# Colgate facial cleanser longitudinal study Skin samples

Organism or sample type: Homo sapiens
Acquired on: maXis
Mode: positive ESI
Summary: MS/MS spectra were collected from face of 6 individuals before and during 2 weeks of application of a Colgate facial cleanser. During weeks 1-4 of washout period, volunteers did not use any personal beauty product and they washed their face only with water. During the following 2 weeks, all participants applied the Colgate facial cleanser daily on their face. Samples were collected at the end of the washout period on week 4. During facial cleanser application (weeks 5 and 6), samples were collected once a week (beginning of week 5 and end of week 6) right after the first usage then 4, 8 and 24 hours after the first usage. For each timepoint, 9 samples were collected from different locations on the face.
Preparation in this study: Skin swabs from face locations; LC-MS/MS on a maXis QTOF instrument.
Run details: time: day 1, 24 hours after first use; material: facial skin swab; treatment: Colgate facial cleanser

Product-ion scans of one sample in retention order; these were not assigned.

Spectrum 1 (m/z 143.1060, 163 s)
97.1043/283; 107.0859/416;
114.9612/181; 125.0935/999;
143.1047/694

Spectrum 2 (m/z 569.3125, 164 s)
154.0855/33; 181.0491/114;
185.0487/30; 187.0746/27;
189.0907/38; 219.1033/54;
225.1125/26; 237.1125/56;
246.1048/25; 249.1116/185;
267.1187/55; 267.1536/35;
271.0886/32; 284.1494/37;
285.0998/45; 297.0935/33;
297.1375/34; 309.1717/35;
312.1478/35; 322.1440/46;
338.0828/27; 351.2220/28;
404.1444/27; 409.1355/37;
500.2108/27; 539.2955/24;
549.3347/26; 569.3082/999

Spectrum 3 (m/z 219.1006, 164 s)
129.0647/167; 157.0676/316;
159.0446/56; 160.0560/265;
169.0564/139; 170.0717/325;
172.0498/246; 174.0667/311;
186.0684/232; 189.0922/999;
190.0952/409; 217.1100/232

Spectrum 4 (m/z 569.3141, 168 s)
143.0495/29; 193.0869/25;
199.0692/22; 216.0685/23;
219.0977/31; 229.1231/25;
231.1060/22; 245.0778/27;
249.1145/117; 250.1088/22;
267.1228/40; 268.1513/27;
285.1855/36; 299.1557/28;
307.1470/34; 308.1388/29;
311.1547/22; 337.1107/43;
344.0150/21; 353.1889/24;
441.1777/30; 450.1878/22;
470.3140/23; 531.9614/31;
566.3685/24; 567.2398/23;
567.3827/24; 569.3154/999

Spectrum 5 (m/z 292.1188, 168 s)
94.0271/164; 99.0801/161;
107.0832/214; 122.0290/150;
153.8639/61; 173.1183/200;
189.1128/192; 203.0834/217;
204.0755/186; 221.1153/228;
229.1081/250; 235.1693/92;
239.1597/159; 240.1144/145;
251.0743/92; 271.1276/167;
274.1049/125; 275.1375/295;
275.1953/120; 290.1335/56;
292.1164/999

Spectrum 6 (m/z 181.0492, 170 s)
123.0767/29; 125.0627/28;
141.9594/27; 159.9695/28;
171.0613/29; 181.0477/999

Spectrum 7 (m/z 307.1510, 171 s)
122.1069/110; 137.1291/104;
139.0531/97; 170.0544/68;
181.0281/93; 198.1490/57;
207.0967/73; 216.1404/58;
221.1370/47; 245.2181/85;
255.1355/100; 260.0845/60;
284.1807/50; 289.2344/78;
291.1883/76; 303.1878/67;
305.0853/63; 305.2628/93;
307.1503/999

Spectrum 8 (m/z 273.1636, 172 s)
83.9707/514; 107.0702/592;
168.0657/310; 183.1051/563;
236.2107/563; 239.1294/999;
243.1881/485; 245.2342/553;
253.1294/252; 259.0822/233;
271.2549/592

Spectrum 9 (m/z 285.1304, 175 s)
83.0501/101; 97.1088/115;
123.0842/110; 141.0930/68;
143.1454/69; 165.1568/99;
178.1633/99; 183.0992/90;
185.1214/96; 209.1212/90;
221.9580/27; 225.1553/69;
225.2224/60; 237.2118/73;
240.2393/104; 243.2299/188;
244.2289/185; 245.0718/112;
249.1434/62; 249.1673/71;
251.2032/71; 261.8624/28;
265.2546/90; 267.1910/120;
267.2278/33; 283.1458/159;
285.1278/999

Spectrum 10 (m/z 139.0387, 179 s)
121.0286/681; 139.0385/999

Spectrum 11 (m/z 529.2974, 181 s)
168.0675/37; 181.0425/110;
183.0633/40; 209.0975/40;
226.0719/42; 233.0745/40;
243.0669/35; 247.1480/53;
257.0639/44; 265.1347/51;
267.1537/999; 268.1631/105;
269.1639/53; 283.1399/53;
285.1300/147; 286.1302/44;
301.0998/72; 304.1615/35;
315.0978/34; 318.1468/40;
319.1011/63; 338.1880/47;
354.1096/39; 392.2029/43;
428.1146/44; 501.7775/61;
527.2150/50; 527.2422/52

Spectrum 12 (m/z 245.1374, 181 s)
95.0884/75; 125.0921/78;
126.0981/157; 157.1370/68;
158.0846/86; 181.0490/95;
189.1156/71; 190.1153/68;
205.0828/62; 208.1371/53;
217.0884/48; 227.1279/267;
228.1364/95; 245.1414/999

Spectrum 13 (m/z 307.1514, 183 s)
109.0648/43; 115.0719/40;
149.0936/55; 163.0730/36;
168.0635/44; 171.0374/66;
174.9732/80; 177.1653/56;
183.1465/16; 202.0707/29;
203.1203/16; 219.0893/60;
225.1808/44; 252.1602/55;
263.1202/59; 263.2404/35;
267.1519/15; 282.1259/51;
289.1377/71; 289.1790/110;
289.2049/46; 291.1039/108;
291.1600/59; 291.2044/81;
305.1371/73; 307.1502/999

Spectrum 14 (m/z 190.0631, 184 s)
81.0718/175; 125.0957/233;
135.0798/161; 160.0644/40;
161.0509/43; 171.0965/388;
173.0871/90; 190.0638/999

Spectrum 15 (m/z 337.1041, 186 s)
163.0423/76; 165.0901/48;
175.0376/44; 183.1006/44;
191.1004/28; 199.1398/54;
210.0925/54; 211.1421/50;
240.1608/72; 271.0955/48;
276.9971/17; 287.1286/45;
293.1316/48; 301.1557/25;
303.1624/40; 317.1611/52;
317.2003/41; 319.1482/43;
335.1094/59; 335.1320/55;
335.1697/51; 335.2230/62;
335.2663/45; 337.1044/999

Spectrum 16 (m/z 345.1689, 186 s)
85.0617/211; 86.0967/171;
103.0397/228; 105.0333/205;
126.0666/168; 151.0701/161;
163.0735/899; 164.0755/191;
175.0773/309; 177.0929/999;
181.0504/614; 192.0827/198;
195.1002/325; 210.1159/235;
221.1183/282; 249.1509/248;
250.2024/221; 253.0830/184;
263.0750/205; 267.0744/154;
273.1834/171; 281.1187/215;
285.1147/211; 291.1596/208;
307.1913/288; 312.0927/188;
329.2039/161; 343.1087/171

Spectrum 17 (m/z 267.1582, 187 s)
99.0757/59; 109.1008/65;
126.0464/55; 127.0816/60;
133.0853/84; 139.0759/75;
147.1146/51; 158.1055/59;
164.1133/65; 177.1628/56;
179.1075/97; 191.1149/75;
194.0516/66; 205.0843/73;
205.1178/58; 207.1449/70;
209.1214/65; 233.1577/92;
239.0875/57; 245.0800/49;
249.1090/171; 249.1438/75;
250.1525/92; 251.1540/44;
262.9773/46; 265.1474/142;
265.1854/89; 267.1622/999

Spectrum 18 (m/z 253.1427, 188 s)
84.9605/123; 109.0663/106;
115.0654/55; 133.1025/153;
167.0650/111; 175.1240/190;
209.1588/125; 211.0915/130;
219.2082/97; 229.0704/273;
235.2004/53; 237.1597/141;
237.2205/270; 253.1440/999

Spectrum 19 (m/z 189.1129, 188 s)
97.1013/152; 105.9653/102;
121.9669/196; 126.0881/109;
141.9560/46; 142.0844/89;
161.0625/123; 163.1100/121;
170.0459/66; 171.0957/50;
173.1195/127; 189.1143/999

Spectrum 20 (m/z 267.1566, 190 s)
97.1021/36; 99.0456/33;
105.0352/51; 112.1232/42;
141.0932/49; 167.0646/43;
167.1133/48; 185.1140/26;
189.1273/58; 204.0842/74;
209.0759/26; 209.1064/48;
209.1865/35; 223.1313/48;
227.1957/28; 231.1399/81;
233.1588/34; 249.1130/38;
249.1447/125; 250.1068/33;
250.1470/70; 251.1288/53;
251.1709/46; 267.1552/999

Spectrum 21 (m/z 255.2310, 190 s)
85.1031/240; 97.1028/224;
118.0439/150; 137.0930/275;
157.0430/185; 163.1451/256;
181.1640/468; 183.0972/244;
191.1786/271; 195.0624/260;
195.2040/212; 196.2131/181;
199.1659/311; 202.0957/244;
203.1054/244; 219.1090/271;
219.2105/586; 228.0564/220;
237.1148/236; 237.2209/574;
239.1194/165; 255.2349/999

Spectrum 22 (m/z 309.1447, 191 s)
97.0300/26; 99.0785/17;
111.0413/23; 125.0969/20;
135.0799/13; 137.0936/15;
139.0675/20; 162.0052/13;
163.1081/22; 165.0880/23;
183.0935/16; 189.0082/23;
201.1542/15; 211.0732/15;
215.1057/17; 223.1110/21;
230.1126/17; 275.1989/32;
291.1335/587; 292.1382/162;
292.1996/13; 293.1338/23;
293.2022/19; 303.1690/17;
305.0864/18; 307.1080/24;
307.1466/152; 309.1417/999

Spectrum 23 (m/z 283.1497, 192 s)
95.0860/114; 111.0763/60;
125.1301/99; 129.0840/69;
143.1048/62; 143.1418/44;
149.1079/53; 159.1098/62;
165.0892/65; 171.1334/109;
187.1500/84; 205.1549/96;
231.1692/66; 243.2278/112;
245.0714/94; 247.1603/50;
247.2388/138; 249.1445/37;
253.0919/71; 265.0700/94;
265.1371/66; 265.2534/93;
266.1502/102; 281.1779/58;
283.1507/999

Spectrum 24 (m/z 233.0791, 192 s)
123.0405/113; 168.0972/149;
189.0974/113; 199.1802/164;
205.0802/81; 206.9967/153;
215.1310/676; 217.1375/102;
219.1480/36; 233.0777/999

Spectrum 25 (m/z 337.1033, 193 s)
123.0450/98; 155.1038/111;
178.0948/50; 191.1047/119;
227.1698/138; 229.1298/148;
251.1158/75; 269.0793/115;
273.1115/100; 291.1729/81;
293.1221/94; 295.0703/131;
309.1817/73; 319.1676/54;
335.1026/83; 335.1346/69;
335.1808/425; 337.1065/999

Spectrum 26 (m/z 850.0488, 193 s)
119.0819/52; 154.0657/71;
164.0817/46; 228.9346/63;
245.9305/93; 246.9283/75;
250.9112/45; 253.0732/52;
291.9391/58; 323.1778/78;
337.1044/52; 348.9834/63;
355.1005/59; 361.2080/51;
389.0045/59; 467.9699/72;
505.1645/65; 521.2274/46;
523.9547/48; 549.1667/52;
564.9866/46; 568.9661/61;
675.9775/278; 677.0052/61;
807.8518/57; 807.9981/999;
809.0377/71; 850.0476/466

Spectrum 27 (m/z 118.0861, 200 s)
117.0651/102; 118.0858/999

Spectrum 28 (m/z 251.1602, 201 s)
123.0802/121; 123.1103/98;
150.0968/78; 175.1066/120;
233.1153/78; 233.1570/107;
233.1836/118; 233.2282/95;
233.2547/43; 234.2217/68;
245.1039/141; 251.1601/999

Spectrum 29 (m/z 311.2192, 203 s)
79.0584/205; 143.1057/314;
151.0407/217; 167.0740/217;
182.0922/318; 184.0426/236;
190.1335/263; 193.1573/186;
194.1622/228; 211.1775/352;
217.1540/337; 230.1770/240;
239.1859/240; 243.0852/252;
253.2641/197; 254.1137/166;
255.1635/244; 258.1930/225;
269.2389/170; 271.2627/221;
275.1894/511; 290.0464/252;
293.1143/314; 293.1701/170;
293.2133/209; 309.1618/244;
309.2063/190; 311.2160/999

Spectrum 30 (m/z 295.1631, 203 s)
99.0784/167; 111.1134/118;
117.0693/132; 149.1302/130;
151.1051/106; 153.1229/144;
195.1040/196; 195.1768/115;
201.1589/141; 205.1158/90;
213.1087/137; 231.1790/122;
237.1032/94; 237.1287/104;
240.0672/97; 249.0012/106;
249.1457/332; 250.1784/189;
256.2409/118; 257.1872/137;
259.1259/92; 259.1562/217;
260.1545/111; 277.1582/438;
278.1526/113; 293.1781/122;
293.2126/189; 295.1599/999

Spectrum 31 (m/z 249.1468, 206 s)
98.9697/866; 147.1194/457;
175.0711/890; 186.1585/506;
191.1088/999; 208.0929/554;
232.1387/469; 245.1008/481

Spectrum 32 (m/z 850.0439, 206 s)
175.9884/98; 191.0777/44;
201.1289/61; 221.9517/45;
232.9252/48; 236.9619/52;
260.9589/48; 273.1473/62;
295.0088/47; 299.9195/52;
310.0435/56; 336.6587/56;
340.1453/46; 379.1248/45;
412.9044/52; 431.1795/52;
454.2857/47; 543.9699/52;
563.9628/82; 565.1236/60;
587.3438/45; 593.0143/53;
655.9779/83; 675.9698/112;
695.9841/54; 807.9974/999;
808.9977/173; 850.0519/429

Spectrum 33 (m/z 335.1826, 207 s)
107.1466/102; 109.9860/233;
125.1003/154; 150.0590/177;
167.0650/197; 173.1303/90;
174.0680/110; 177.0991/164;
190.0815/131; 222.0752/205;
224.8292/51; 226.2068/118;
241.1386/95; 270.1871/136;
274.0369/149; 275.0887/115;
277.2278/197; 291.1260/113;
301.1303/90; 309.1538/207;
314.2141/108; 333.1240/166;
333.1591/123; 335.1802/999

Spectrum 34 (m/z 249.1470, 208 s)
121.9955/71; 131.0844/52;
153.0876/19; 171.1190/37;
183.0269/43; 188.1248/83;
223.0624/60; 227.0871/38;
235.0575/77; 244.9303/47;
245.1276/25; 245.2351/25;
249.1457/999

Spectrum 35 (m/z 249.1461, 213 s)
115.0760/167; 166.1363/135;
179.0389/198; 188.0766/151;
231.1626/176; 249.1442/999

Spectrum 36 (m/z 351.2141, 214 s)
79.0568/101; 91.0537/85;
101.0577/118; 173.1468/15;
178.0504/51; 185.1093/74;
193.0803/57; 193.1176/28;
206.1299/73; 211.1337/122;
229.1535/85; 251.1223/71;
254.7249/16; 263.1586/104;
291.1070/42; 293.1704/38;
294.1351/63; 303.1769/52;
319.1402/59; 323.1315/75;
327.2103/82; 331.1850/120;
333.2112/102; 335.2757/31;
349.1631/327; 349.1942/145;
349.2757/27; 351.2122/999

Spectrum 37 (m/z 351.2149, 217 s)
109.0700/95; 111.0825/52;
125.1003/144; 135.1120/84;
153.1298/60; 166.0839/73;
179.1485/73; 205.0168/85;
207.0969/47; 210.0340/90;
211.1312/95; 212.1734/60;
230.1323/71; 233.1645/75;
237.1225/61; 253.0926/21;
280.0410/20; 291.1878/50;
314.1618/96; 323.1182/69;
327.1598/45; 329.1687/44;
329.3087/35; 331.2627/85;
333.2012/59; 335.1829/45;
349.1943/373; 351.2130/999

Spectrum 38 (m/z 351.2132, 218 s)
109.1055/92; 127.0741/93;
156.0800/90; 162.1348/90;
179.1086/85; 205.1622/113;
207.1029/151; 211.1253/75;
212.1335/87; 235.0943/103;
239.1323/85; 241.1279/77;
243.9998/100; 265.0933/67;
267.1547/105; 275.0984/85;
275.1699/103; 283.1636/65;
306.1601/122; 307.1927/100;
315.1884/77; 325.1671/77;
333.1690/83; 333.2116/123;
334.2030/83; 335.1931/200;
349.2017/498; 351.2120/999

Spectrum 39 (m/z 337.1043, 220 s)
124.0526/393; 138.0178/437;
168.1071/218; 185.1299/475;
194.0225/327; 207.0856/262;
215.0727/240; 221.1316/289;
245.2212/284; 249.1353/338;
253.0358/262; 266.0950/224;
283.2029/109; 301.2141/355;
310.1506/327; 319.1569/213;
319.2238/295; 320.2117/338;
331.2202/180; 335.1840/999;
335.2160/262

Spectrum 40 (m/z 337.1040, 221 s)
99.0468/82; 123.0370/76;
149.0988/74; 160.9830/61;
173.1374/85; 217.1210/58;
222.0766/58; 233.1548/72;
234.1795/65; 247.0932/58;
291.1180/48; 295.1161/15;
301.1363/54; 311.1867/85;
319.1734/38; 319.2105/85;
332.1079/84; 335.1474/70;
335.1794/133; 337.1010/999

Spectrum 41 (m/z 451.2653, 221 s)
103.0780/151; 166.0857/169;
166.1328/107; 167.0697/188;
183.1019/137; 202.1218/153;
215.1244/115; 221.1476/178;
228.1474/137; 249.1037/109;
267.1178/190; 277.1095/111;
282.1996/131; 283.1627/123;
288.1972/143; 289.1720/141;
295.1546/137; 316.1755/111;
324.1087/125; 351.2542/111;
353.2415/176; 370.2083/127;
393.1782/127; 420.1492/137;
435.2874/145; 449.2226/327;
449.2541/583; 451.2683/999

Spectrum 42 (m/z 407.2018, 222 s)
85.0649/66; 99.0863/56;
162.0670/48; 167.1026/87;
177.1198/58; 179.0725/47;
191.0929/80; 223.0908/77;
223.1300/40; 233.1115/72;
247.0931/63; 251.1260/160;
253.1349/73; 257.0467/47;
265.1779/41; 289.0993/59;
293.1340/50; 294.1254/43;
296.0445/59; 362.7951/82;
364.2059/79; 367.8493/56;
371.2225/42; 376.2275/46;
389.2112/52; 390.1624/72;
405.2232/46; 407.2029/999

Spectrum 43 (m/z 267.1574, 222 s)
97.0998/769; 101.0569/736;
113.0931/220; 151.1157/999;
155.1000/121; 189.1637/549;
221.0200/736; 228.2307/264;
231.1325/593; 245.1150/747;
249.1109/483; 249.1445/450;
251.1712/703; 251.2038/648;
257.2388/582

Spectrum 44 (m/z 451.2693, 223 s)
134.0892/502; 139.1132/485;
167.0375/304; 167.0654/537;
179.0650/362; 179.1137/309;
191.0947/309; 195.1330/339;
199.0582/374; 209.0816/321;
212.1167/298; 215.1279/999;
245.1404/327; 267.0553/315;
267.1609/304; 293.1801/426;
311.1718/292; 333.1974/426;
335.1784/607; 354.2014/315;
363.1797/315; 391.2147/309;
414.2530/432; 427.9854/350;
432.2289/654; 434.2625/473;
449.2092/742; 449.2543/922

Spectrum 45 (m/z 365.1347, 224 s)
83.0833/279; 136.0804/317;
145.0099/85; 166.0864/232;
167.0651/853; 183.1026/208;
193.1207/313; 207.0983/237;
222.1520/341; 223.9947/99;
233.0857/237; 247.1507/242;
267.1584/204; 283.2084/284;
291.1462/213; 293.2137/260;
297.1615/270; 305.1394/171;
306.2120/213; 316.1810/156;
327.1814/133; 342.8518/161;
347.1845/218; 347.2134/232;
348.2110/227; 363.1794/734;
363.2166/294; 365.1329/999

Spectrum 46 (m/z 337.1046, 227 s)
145.0903/78; 178.0821/171;
257.1562/100; 272.0811/146;
277.1311/27; 293.1148/59;
303.2447/45; 319.2192/80;
320.1875/80; 331.2094/64;
335.1845/491; 337.1006/999

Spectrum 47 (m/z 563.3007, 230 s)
119.0881/124; 133.0931/261;
157.0831/108; 167.0652/116;
195.1064/99; 219.1452/97;
221.1382/92; 238.0530/81;
239.0173/88; 249.0419/88;
262.1308/96; 263.1651/94;
309.1678/99; 311.1278/110;
323.0819/107; 327.1805/89;
343.1057/102; 351.2236/139;
355.1130/112; 423.2077/99;
438.2245/134; 449.2047/84;
457.0909/88; 502.9660/102;
503.2317/84; 529.2606/84;
546.2440/96; 563.3008/999

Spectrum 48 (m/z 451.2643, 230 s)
155.0776/127; 166.1373/84;
189.0366/84; 189.1099/75;
209.1115/79; 225.0813/71;
231.1287/105; 242.0839/79;
249.1519/127; 251.1248/87;
265.1371/71; 295.1754/78;
321.1189/72; 327.1433/69;
337.1902/69; 344.1089/81;
350.1997/87; 375.0822/98;
391.2141/84; 393.1755/69;
394.0471/72; 405.2636/76;
432.2282/107; 433.2567/92;
449.1873/72; 449.2437/265;
449.2652/262; 451.2644/999

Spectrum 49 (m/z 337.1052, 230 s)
121.0999/53; 167.0970/14;
176.0689/62; 179.0252/67;
199.1474/34; 199.9823/49;
217.1595/96; 232.0977/50;
257.1503/58; 277.1112/75;
293.0972/37; 303.1511/41;
303.1949/30; 317.1962/43;
319.1830/42; 320.2324/56;
334.1322/20; 334.8393/55;
335.1346/31; 335.1802/645;
335.2132/163; 337.1013/999

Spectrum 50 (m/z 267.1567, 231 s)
143.1043/599; 150.0762/927;
167.1022/427; 192.0657/454;
209.0378/545; 209.1173/999;
210.1932/536; 218.0964/518;
223.1787/463; 227.1963/463;
233.2316/381; 249.0720/454;
249.1207/282; 249.1413/463;
249.1660/481; 250.1384/527;
250.1616/663; 251.2080/563

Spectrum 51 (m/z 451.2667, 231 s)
135.1152/118; 156.0781/132;
169.0701/125; 191.1003/162;
191.1416/151; 192.0671/148;
205.0886/146; 207.0963/118;
225.1040/167; 239.1550/204;
249.0764/139; 251.1632/484;
254.1505/181; 265.1321/179;
266.1283/165; 267.1583/121;
280.1415/125; 363.2434/127;
368.1369/148; 377.1738/130;
399.2429/141; 413.2588/148;
414.2545/130; 433.3081/151;
435.2753/195; 448.2881/195;
449.2413/424; 451.2680/999
